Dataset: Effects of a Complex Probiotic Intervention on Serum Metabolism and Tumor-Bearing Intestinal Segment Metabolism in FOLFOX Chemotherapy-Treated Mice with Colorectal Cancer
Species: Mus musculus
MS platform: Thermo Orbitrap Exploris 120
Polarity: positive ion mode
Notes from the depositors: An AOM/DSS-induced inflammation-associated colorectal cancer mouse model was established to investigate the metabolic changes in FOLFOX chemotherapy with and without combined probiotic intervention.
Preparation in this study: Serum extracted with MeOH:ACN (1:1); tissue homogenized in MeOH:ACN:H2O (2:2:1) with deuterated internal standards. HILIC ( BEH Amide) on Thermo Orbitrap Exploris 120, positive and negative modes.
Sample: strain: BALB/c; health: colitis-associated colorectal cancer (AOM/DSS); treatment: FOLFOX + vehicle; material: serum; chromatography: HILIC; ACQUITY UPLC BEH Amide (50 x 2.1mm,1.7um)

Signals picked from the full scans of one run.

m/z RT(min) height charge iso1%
130.055 3.78 1.1e5 - -
198.124 3.78 8.9e4 - -
444.069 3.78 7.6e4 - -
442.205 3.78 6.9e4 - -
192.044 3.78 6.9e4 - -
169.058 3.80 2.6e6 - -
106.050 3.80 4.5e5 - -
190.119 3.80 1.8e5 - -
188.176 3.80 1.6e5 - -
257.161 3.80 1.2e5 - -
212.101 3.80 1.1e5 - -
255.098 3.80 9.5e4 - -
402.098 3.80 9.4e4 - -
207.014 3.80 9.1e4 - -
446.136 3.80 7.5e4 - -
158.165 3.80 6.4e4 - -
180.979 3.80 5.8e4 - -
213.098 3.80 5.7e4 - -
128.082 3.80 5.0e4 - -
173.092 3.80 4.7e4 - -
334.186 3.81 1.2e6 - -
216.063 3.81 7.3e5 - -
238.045 3.81 2.6e5 - -
260.027 3.81 2.1e5 - -
147.070 3.81 1.6e5 - -
141.077 3.81 1.4e5 - -
276.018 3.81 6.9e4 - -
233.113 3.81 5.9e4 - -
336.165 3.81 5.8e4 - -
136.048 3.81 5.4e4 - -
308.133 3.81 5.2e4 - -
191.102 3.81 4.6e4 - -
315.087 3.81 4.5e4 - -
225.207 3.82 5.0e5 - -
359.125 3.82 4.2e5 - -
172.083 3.82 2.8e5 - -
113.082 3.82 2.8e5 - -
87.055 3.82 1.2e5 - -
159.088 3.82 9.7e4 - -
171.088 3.82 8.8e4 - -
130.044 3.82 6.9e4 - -
173.103 3.82 6.4e4 - -
167.022 3.82 6.3e4 - -
165.066 3.82 5.9e4 - -
457.162 3.82 5.3e4 - -
348.202 3.83 4.1e5 - -
304.139 3.83 1.7e5 - -
255.065 3.83 1.4e5 - -
253.015 3.83 8.8e4 - -
365.105 3.83 8.6e4 - -
213.022 3.83 6.5e4 - -
234.918 3.83 5.4e4 - -
140.057 3.83 4.8e4 - -
288.144 3.85 1.4e6 1 13
85.027 3.85 2.4e5 - -
430.162 3.85 2.0e5 - -
265.116 3.85 8.4e4 - -
310.154 3.85 8.3e4 - -
85.029 3.85 7.8e4 - -
289.072 3.85 7.1e4 - -
482.405 3.85 5.6e4 - -
274.910 3.85 4.4e4 - -
220.067 3.86 8.8e4 - -
749.394 3.86 8.0e4 - -
177.025 3.86 6.0e4 - -
233.915 3.86 4.8e4 - -
176.103 3.87 1.3e6 1 8
198.085 3.87 9.3e5 1 6
159.077 3.87 5.0e5 - -
383.204 3.87 3.3e5 1 17
214.059 3.87 2.8e5 - -
203.139 3.87 2.1e5 - -
375.099 3.87 1.6e5 - -
198.038 3.87 1.6e5 - -
220.020 3.87 1.4e5 - -
388.071 3.87 7.8e4 - -
360.076 3.87 7.4e4 - -
366.089 3.87 7.3e4 - -
382.057 3.87 6.9e4 - -
153.077 3.87 6.5e4 - -
187.030 3.87 4.6e4 - -
148.061 3.89 2.8e6 1 5
418.193 3.89 6.6e5 - -
357.213 3.89 5.0e5 1 15
136.064 3.89 4.2e5 - -
102.055 3.89 3.7e5 - -
89.055 3.89 2.2e5 - -
157.061 3.89 2.2e5 - -
214.006 3.89 1.5e5 - -
192.024 3.89 1.3e5 - -
107.065 3.89 1.2e5 - -
231.134 3.89 1.2e5 - -
197.053 3.89 1.2e5 - -
149.058 3.89 9.2e4 - -
153.071 3.89 8.9e4 - -
636.383 3.89 6.1e4 - -
155.042 3.89 5.5e4 - -
309.129 3.89 4.9e4 - -
298.984 3.89 4.7e4 - -
134.081 3.89 4.4e4 - -
707.420 3.90 6.7e5 1 39
290.135 3.90 4.1e5 1 11
304.176 3.90 3.9e5 - -
137.107 3.90 1.1e5 - -
147.070 3.90 9.4e4 - -
91.050 3.90 9.0e4 - -
729.402 3.90 6.9e4 - -
354.214 3.90 6.7e4 - -
312.117 3.90 6.0e4 - -
153.088 3.90 4.8e4 - -
176.067 3.91 1.3e6 - -
247.093 3.91 2.3e5 - -
218.125 3.91 2.3e5 - -
96.056 3.91 1.1e5 - -
343.161 3.91 9.3e4 - -
157.170 3.91 8.0e4 - -
131.082 3.91 5.2e4 - -
156.102 3.93 2.2e5 - -
376.196 3.93 1.3e5 - -
264.061 3.94 2.7e6 - -
256.095 3.94 4.7e5 1 17
278.077 3.94 2.6e5 - -
320.134 3.94 2.3e5 - -
281.048 3.94 1.5e5 - -
505.225 3.94 1.4e5 - -
294.051 3.94 7.0e4 - -
266.160 3.94 6.3e4 - -
156.077 3.95 9.7e5 - -
184.073 3.95 5.4e5 - -
272.172 3.95 1.8e5 - -
260.172 3.95 9.3e4 - -
222.080 3.97 8.8e5 - -
320.170 3.97 5.3e5 - -
219.098 3.97 3.2e5 - -
303.130 3.97 8.2e4 - -
158.093 3.97 7.5e4 - -
262.982 3.97 6.3e4 - -
103.087 3.97 4.4e4 - -
162.076 3.98 2.9e5 - -
157.083 3.98 1.7e5 - -
163.050 3.98 6.8e4 - -
344.134 3.98 5.4e4 - -
468.293 4.00 4.6e5 1 23
310.235 4.00 4.7e4 - -
350.181 4.01 1.5e6 - -
213.124 4.01 9.6e5 1 10
245.113 4.01 3.7e5 - -
308.091 4.01 2.2e5 - -
250.178 4.01 1.7e5 - -
263.112 4.01 1.6e5 - -
121.069 4.01 1.5e5 - -
144.928 4.01 1.2e5 - -
197.140 4.01 1.0e5 - -
285.094 4.01 7.1e4 - -
330.073 4.01 6.8e4 - -
212.103 4.01 6.2e4 - -
252.098 4.01 4.5e4 - -
286.140 4.02 3.3e5 - -
314.124 4.02 9.1e4 - -
429.210 4.02 8.8e4 - -
316.188 4.02 5.9e4 - -
248.113 4.02 4.5e4 - -
246.156 4.04 4.8e5 - -
266.173 4.04 1.2e5 - -
285.167 4.04 6.7e4 - -
227.114 4.07 7.0e5 1 10
245.125 4.07 1.9e5 - -
249.096 4.07 1.2e5 - -
301.141 4.07 1.0e5 - -
157.072 4.07 6.9e4 - -
210.087 4.07 6.8e4 - -
252.157 4.07 6.2e4 - -
122.081 4.08 7.1e5 - -
289.126 4.08 5.3e5 1 7
275.135 4.08 4.2e5 - -
133.097 4.08 3.0e5 - -
189.160 4.08 2.2e5 - -
360.129 4.08 1.9e5 - -
156.077 4.09 2.8e6 - -
374.145 4.09 3.3e5 - -
751.411 4.09 2.7e5 1 36
110.071 4.09 2.3e5 - -
285.120 4.09 2.3e5 - -
133.134 4.09 1.9e5 - -
205.082 4.11 1.3e6 1 8
249.108 4.11 2.1e5 - -
231.098 4.11 1.9e5 - -
188.055 4.11 1.3e5 - -
295.095 4.11 1.1e5 - -
137.983 4.12 4.1e5 - -
133.061 4.12 3.8e5 - -
134.045 4.12 2.5e5 - -
220.916 4.12 1.7e5 - -
244.191 4.12 1.0e5 - -
88.039 4.12 8.8e4 - -
290.135 4.12 8.2e4 - -
292.942 4.12 6.5e4 - -
100.039 4.12 5.0e4 - -
89.055 4.12 4.6e4 - -
144.982 4.13 6.1e5 1 5
